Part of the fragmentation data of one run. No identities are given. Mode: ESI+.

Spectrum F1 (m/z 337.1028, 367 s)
101.060 39
139.034 31
151.098 48
223.097 19
232.930 12
242.925 46
243.164 28
246.948 19
296.868 32
298.123 17
317.898 24
318.927 29
321.146 26
321.307 26
335.226 24
337.106 100

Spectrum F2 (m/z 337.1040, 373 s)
125.025 42
132.990 33
158.959 25
193.084 30
246.146 19
247.111 28
254.239 39
255.995 4
264.746 36
278.896 21
278.926 31
295.107 42
296.899 29
322.016 37
325.870 32
335.183 34
335.230 37
337.108 100

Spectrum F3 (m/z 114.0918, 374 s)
94.043 32
111.214 25
114.093 100

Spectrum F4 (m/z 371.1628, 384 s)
147.076 40
175.112 24
216.993 30
217.142 19
223.150 51
223.242 14
232.087 31
243.934 41
245.221 15
291.186 40
302.218 26
309.274 39
313.142 33
314.805 24
315.182 56
319.304 24
325.031 12
325.195 42
327.005 14
346.212 29
352.238 24
354.821 40
356.102 22
369.176 39
369.241 36
369.307 21
369.372 40
371.160 100

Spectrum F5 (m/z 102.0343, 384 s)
88.023 100
90.525 61

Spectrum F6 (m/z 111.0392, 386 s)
77.997 56
79.007 100
87.006 85
88.024 64
96.012 56
97.028 67
99.014 87
100.015 83
100.869 25

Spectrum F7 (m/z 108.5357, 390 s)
81.552 4
86.004 61
98.509 100
98.529 39
102.085 7
105.544 30

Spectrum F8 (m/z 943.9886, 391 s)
173.019 18
211.124 22
361.317 27
376.142 15
396.794 16
423.224 23
477.181 19
513.080 18
515.257 23
549.268 16
565.355 20
586.383 19
611.185 16
647.299 16
648.270 15
719.199 20
731.244 17
737.358 18
773.388 21
775.856 18
776.637 16
823.418 17
875.387 16
877.747 17
911.230 16
926.457 16
929.515 20
943.994 100

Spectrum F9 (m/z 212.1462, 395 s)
84.015 24
135.103 39
177.162 6
193.911 14
194.983 16
195.122 32
212.145 100

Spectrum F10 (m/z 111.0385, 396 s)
79.017 100
87.004 75
88.036 55
100.031 92
109.034 97

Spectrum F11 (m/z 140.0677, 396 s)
82.949 95
84.961 52
102.970 100
113.980 5
135.941 5
140.064 53

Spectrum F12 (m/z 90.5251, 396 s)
88.023 100
88.092 17

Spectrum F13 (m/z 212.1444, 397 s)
99.854 4
163.795 4
177.119 25
179.072 32
180.119 15
189.958 27
200.099 30
212.141 100

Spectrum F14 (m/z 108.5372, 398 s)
96.023 45
98.509 100

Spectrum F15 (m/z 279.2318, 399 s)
109.101 82
117.071 89
135.114 70
137.102 76
149.023 100
153.131 50
167.106 58
178.161 9
201.883 73
251.073 73
251.244 64
262.164 9

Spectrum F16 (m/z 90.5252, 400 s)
79.016 44
88.022 100

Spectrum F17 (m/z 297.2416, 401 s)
97.064 42
97.102 59
149.028 62
151.842 5
180.135 28
183.138 55
204.999 45
208.874 45
215.896 5
228.218 11
235.211 46
251.233 100
252.240 34
255.925 55
259.983 41
262.229 32
263.234 48
279.235 58
281.178 40
281.240 34

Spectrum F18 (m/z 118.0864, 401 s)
99.947 47
118.087 100

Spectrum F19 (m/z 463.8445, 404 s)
80.948 36
113.135 41
133.086 100
155.108 42
158.964 37
191.141 44
208.139 59
230.153 64
283.149 40
284.941 50
294.220 45
309.691 51
310.997 51
319.194 44
327.127 38
336.221 43
353.216 75
362.751 52
363.141 38
371.235 50
373.716 52
397.115 54
415.194 47
446.054 40
454.833 44
455.326 60
455.360 37
460.289 36

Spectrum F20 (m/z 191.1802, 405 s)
95.087 55
117.095 67
137.960 35
142.966 19
144.982 43
163.203 9
191.176 100

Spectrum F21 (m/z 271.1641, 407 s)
114.090 38
181.003 20
221.071 24
231.119 23
247.158 40
255.223 7
271.162 100

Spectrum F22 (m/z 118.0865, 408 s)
101.880 15
118.087 100

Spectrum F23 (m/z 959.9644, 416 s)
193.081 36
271.163 28
427.201 17
432.299 20
435.993 29
442.936 34
537.126 21
553.119 21
574.820 23
575.130 17
602.727 16
639.127 23
664.722 25
675.880 20
765.399 24
766.786 27
787.098 18
827.388 27
827.857 20
841.267 21
858.210 37
858.350 20
861.387 19
866.833 17
921.165 30
941.714 30
958.011 18
959.964 100

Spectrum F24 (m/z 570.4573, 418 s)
133.087 100
134.095 30
140.072 33
142.088 24
175.212 35
206.902 21
223.210 40
239.151 25
255.140 31
297.187 25
303.017 25
315.294 27
317.180 21
327.149 32
352.357 33
365.786 29
371.239 33
371.281 25
516.264 21
522.984 22
537.001 33
537.997 21
551.377 22
553.400 26
553.446 60
554.432 38
568.437 21
570.457 57

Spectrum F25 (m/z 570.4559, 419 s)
145.051 43
151.103 54
164.929 50
264.927 26
270.825 61
297.187 58
298.199 32
334.208 31
343.260 23
346.238 30
371.224 35
372.232 29
385.175 36
399.130 23
419.022 24
424.321 41
434.148 36
507.225 39
513.179 36
513.237 25
524.817 42
545.111 31
550.779 38
550.821 26
553.435 100
554.434 40
555.437 46
570.456 79

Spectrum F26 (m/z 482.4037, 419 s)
126.052 24
133.087 100
134.106 29
140.067 20
157.097 26
169.091 24
177.117 20
178.113 25
182.096 35
226.958 20
239.148 21
283.168 36
283.193 32
291.162 20
307.173 24
330.345 30
340.257 30
342.211 22
344.705 25
370.221 28
411.129 22
421.341 20
444.275 23
457.096 26
465.377 72
466.405 22
472.991 25
482.410 60

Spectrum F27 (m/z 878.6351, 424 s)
97.100 91
128.954 73
133.089 91
135.105 81
140.065 89
175.099 84
285.183 100
288.854 83
288.888 62
295.087 58
315.292 67
343.223 75
353.123 83
382.185 70
406.119 67
454.177 58
525.132 62
579.376 67
609.099 59
652.179 64
667.894 72
682.688 78
691.437 69
720.000 70
747.918 62
789.661 59
818.635 77
876.382 67

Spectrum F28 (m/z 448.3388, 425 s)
133.088 60
136.068 54
177.111 100
199.175 28
219.133 43
242.975 50
245.158 34
247.239 41
271.205 25
295.093 33
322.027 5
340.221 47
348.737 57
357.913 40
369.301 17
369.334 58
370.294 24
389.290 24
411.472 28
432.823 41
433.146 36
433.336 30
440.315 91
440.821 47
446.331 39

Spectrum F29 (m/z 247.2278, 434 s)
85.099 17
89.058 12
96.088 10
97.061 12
107.966 14
109.126 2
116.082 17
117.094 27
118.093 15
131.107 18
152.836 12
163.136 14
187.172 21
194.146 18
204.962 20
209.193 13
212.061 19
228.885 11
229.216 100
230.219 39

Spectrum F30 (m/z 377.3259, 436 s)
89.062 30
133.084 54
169.034 31
178.018 8
178.126 15
183.211 26
195.125 72
195.956 15
196.128 30
197.065 37
227.231 11
244.928 19
256.237 13
260.102 19
303.263 15
311.281 27
332.173 16
335.190 15
336.221 26
337.144 25
359.837 18
375.214 9
377.330 100

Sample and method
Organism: Homo sapiens
Acquired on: maXis
Study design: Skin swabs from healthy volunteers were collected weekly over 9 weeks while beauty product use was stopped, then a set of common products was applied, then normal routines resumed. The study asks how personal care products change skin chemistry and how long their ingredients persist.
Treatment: personal products resumed
Time: week 9
Method: C18 positive ESI, maXis Q-TOF
Material: skin swab, Armpit
Clinical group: healthy
Study: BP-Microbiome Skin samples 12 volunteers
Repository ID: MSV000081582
